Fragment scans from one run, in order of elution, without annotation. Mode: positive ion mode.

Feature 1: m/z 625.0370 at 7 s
393.9711=0.021,475.9946=0.022
477.9894=0.043,540.0063=0.103
558.0161=0.038,622.0291=1.000
623.0320=0.183

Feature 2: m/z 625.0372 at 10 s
475.9934=0.021,477.9904=0.039
540.0065=0.104,558.0170=0.039
622.0291=1.000,623.0318=0.178

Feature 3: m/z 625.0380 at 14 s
393.9707=0.021,455.9890=0.020
475.9925=0.025,477.9894=0.045
540.0057=0.107,558.0165=0.040
622.0287=1.000,623.0311=0.178

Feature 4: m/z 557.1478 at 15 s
557.1477=1.000

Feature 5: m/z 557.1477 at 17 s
216.0657=0.008,557.1475=1.000

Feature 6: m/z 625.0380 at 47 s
393.9707=0.024,455.9879=0.021
475.9933=0.026,477.9891=0.044
540.0060=0.116,558.0165=0.043
622.0287=1.000,623.0314=0.175

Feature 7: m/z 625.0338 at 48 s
393.9706=0.024,475.9937=0.025
477.9891=0.042,540.0060=0.107
558.0155=0.038,622.0287=1.000
623.0314=0.185

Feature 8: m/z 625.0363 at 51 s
477.9899=0.037,540.0062=0.102
558.0165=0.034,622.0292=1.000
623.0327=0.178

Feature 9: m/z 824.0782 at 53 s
188.0715=0.305,200.2394=0.103
203.0529=0.482,204.0598=0.049
205.0971=0.180,622.0298=1.000
623.0377=0.134,644.0073=0.239
645.0055=0.079

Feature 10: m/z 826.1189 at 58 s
188.0698=0.245,203.0535=0.386
205.0982=0.124,621.9346=0.043
622.0294=1.000,623.0377=0.088
624.0206=0.037,644.0110=0.197
645.0134=0.045

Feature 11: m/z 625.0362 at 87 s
477.9890=0.042,540.0060=0.104
558.0167=0.035,622.0286=1.000
623.0314=0.177

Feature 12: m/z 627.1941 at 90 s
240.0556=0.033,241.0568=0.023
333.0730=0.042,351.0874=0.367
352.0905=0.024,369.0945=0.055
477.0027=0.024,477.9920=0.032
479.9926=0.035,498.1574=0.023
542.0132=0.151,560.0219=0.033
622.0381=0.033,623.0341=0.078
624.0329=1.000,625.0286=0.122
627.2017=0.040

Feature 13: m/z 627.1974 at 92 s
222.0439=0.028,333.0803=0.040
334.0737=0.021,351.0890=0.225
352.0920=0.058,369.0953=0.049
477.9947=0.024,541.0062=0.020
542.0145=0.109,560.0121=0.041
623.0276=0.047,624.0336=1.000
625.0366=0.130,627.1965=0.035

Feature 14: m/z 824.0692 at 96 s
200.2399=0.132,203.0533=1.000
204.0561=0.115,644.0080=0.319
645.0064=0.049

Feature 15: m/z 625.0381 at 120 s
393.9710=0.024,455.9882=0.022
475.9948=0.025,477.9897=0.045
540.0059=0.114,558.0171=0.038
622.0291=1.000,623.0320=0.184

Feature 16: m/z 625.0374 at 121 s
393.9702=0.021,475.9948=0.025
477.9893=0.038,540.0063=0.104
558.0175=0.037,622.0291=1.000
623.0317=0.179

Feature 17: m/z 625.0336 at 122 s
393.9702=0.023,455.9865=0.021
475.9943=0.027,477.9896=0.040
540.0062=0.113,558.0176=0.042
622.0288=1.000,623.0319=0.180

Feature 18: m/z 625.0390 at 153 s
393.9711=0.022,455.9882=0.021
475.9940=0.026,477.9898=0.043
540.0067=0.111,558.0163=0.042
622.0292=1.000,623.0319=0.169

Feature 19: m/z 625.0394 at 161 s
475.9930=0.020,477.9892=0.036
540.0064=0.101,558.0170=0.036
622.0290=1.000,623.0319=0.188

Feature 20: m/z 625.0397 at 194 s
477.9897=0.041,540.0063=0.105
558.0170=0.037,622.0286=1.000
623.0317=0.182

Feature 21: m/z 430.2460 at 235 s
115.0395=0.050,137.0975=0.089
159.0656=0.102,165.0914=1.000
166.0938=0.155,216.1223=0.312
217.1292=0.050

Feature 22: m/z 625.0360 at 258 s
475.9942=0.022,477.9900=0.043
540.0063=0.106,558.0156=0.033
622.0292=1.000,623.0321=0.179

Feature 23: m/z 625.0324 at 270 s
393.9717=0.021,475.9946=0.022
477.9897=0.039,540.0068=0.106
558.0167=0.037,622.0292=1.000
623.0328=0.180

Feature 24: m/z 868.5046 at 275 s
868.4249=0.055,868.5033=1.000

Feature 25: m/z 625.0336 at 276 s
475.9930=0.022,477.9900=0.040
540.0059=0.104,558.0159=0.036
622.0287=1.000,623.0313=0.184

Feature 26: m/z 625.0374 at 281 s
393.9722=0.021,475.9948=0.024
477.9893=0.042,540.0059=0.105
558.0160=0.040,622.0287=1.000
623.0317=0.182

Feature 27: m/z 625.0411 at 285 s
393.9707=0.021,475.9941=0.022
477.9899=0.039,540.0060=0.101
558.0170=0.036,622.0292=1.000
623.0327=0.176

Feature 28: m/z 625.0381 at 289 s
393.9704=0.021,475.9945=0.020
477.9890=0.041,540.0058=0.104
558.0162=0.035,622.0292=1.000
623.0320=0.183

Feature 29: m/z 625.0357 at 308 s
475.9954=0.024,477.9901=0.039
540.0066=0.100,558.0167=0.037
622.0291=1.000,623.0317=0.183

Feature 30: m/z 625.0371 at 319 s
475.9951=0.022,477.9890=0.039
540.0060=0.102,558.0164=0.036
622.0286=1.000,623.0318=0.181

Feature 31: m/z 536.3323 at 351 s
104.1061=0.172,124.9973=0.053
184.0724=1.000,185.0737=0.062
518.3254=0.191,534.3206=0.184

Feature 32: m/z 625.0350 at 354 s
393.9712=0.021,477.9887=0.038
540.0060=0.101,558.0155=0.036
622.0291=1.000,623.0319=0.182

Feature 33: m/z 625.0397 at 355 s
475.9937=0.021,477.9885=0.035
540.0054=0.101,558.0170=0.033
622.0286=1.000,623.0320=0.179

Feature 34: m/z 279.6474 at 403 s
86.0983=0.291,98.9852=0.118
104.1084=0.306,112.9915=0.176
124.9998=0.736,131.0028=0.176
136.9314=0.172,139.0343=0.185
146.9953=0.221,149.0128=0.187
154.9409=0.395,162.9471=0.120
172.9541=0.213,180.9564=0.211
181.0271=0.182,181.9687=0.103
184.0731=1.000,185.0752=0.129
198.9709=0.209,216.9806=0.320
228.9799=0.124,240.0996=0.363

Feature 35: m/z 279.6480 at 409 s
104.1067=0.518,112.9914=0.362
118.9227=0.162,125.0013=0.390
131.0044=0.221,136.9312=0.259
139.0303=0.167,148.0349=0.120
149.0098=0.127,154.9426=0.258
162.9467=0.189,172.9528=0.168
180.9544=0.219,184.0730=1.000
185.0766=0.091,198.9690=0.320
210.9660=0.119,216.9787=0.432
224.1101=0.111,228.9766=0.207

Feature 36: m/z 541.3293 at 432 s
86.0974=0.037,104.1074=0.259
105.1126=0.026,146.9816=0.130
339.2898=0.127,340.2933=0.029
475.2143=0.033,485.2635=1.000
486.2681=0.152,487.2623=0.021
504.3446=0.039,511.7878=0.022
539.3185=0.038

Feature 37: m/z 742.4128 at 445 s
97.1056=0.030,124.1132=0.080
152.1071=0.055,184.0733=0.060
188.1272=0.029,226.1434=0.248
227.1470=0.027,244.1548=0.663
245.1584=0.142,313.2748=0.159
314.2742=0.062,464.3680=0.029
482.3862=1.000,483.3867=0.231
484.3902=0.046

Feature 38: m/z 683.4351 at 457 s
622.0163=0.032,683.4335=1.000

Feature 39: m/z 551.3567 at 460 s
184.0733=0.114,551.3575=1.000

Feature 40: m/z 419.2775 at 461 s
149.0229=0.153,293.1351=0.053
419.2772=1.000

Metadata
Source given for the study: food metagenome
MS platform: maXis
Preparation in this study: Ethanol extraction of food samples; C18 reversed-phase UHPLC on a Bruker maXis Impact, positive-mode LC-MS/MS.
Sample: extract: ethanol; material: macaw hand weaning food #81; method: C18 RP-UHPLC, positive mode, maXis Impact; food group: Grain_mixtures_zoo_foods_corn_base
Dataset: GFOP - Food - Plate15 grain
Tags: Global FoodOmics, GFOP, food, grain, metabolome, microbiome
Repository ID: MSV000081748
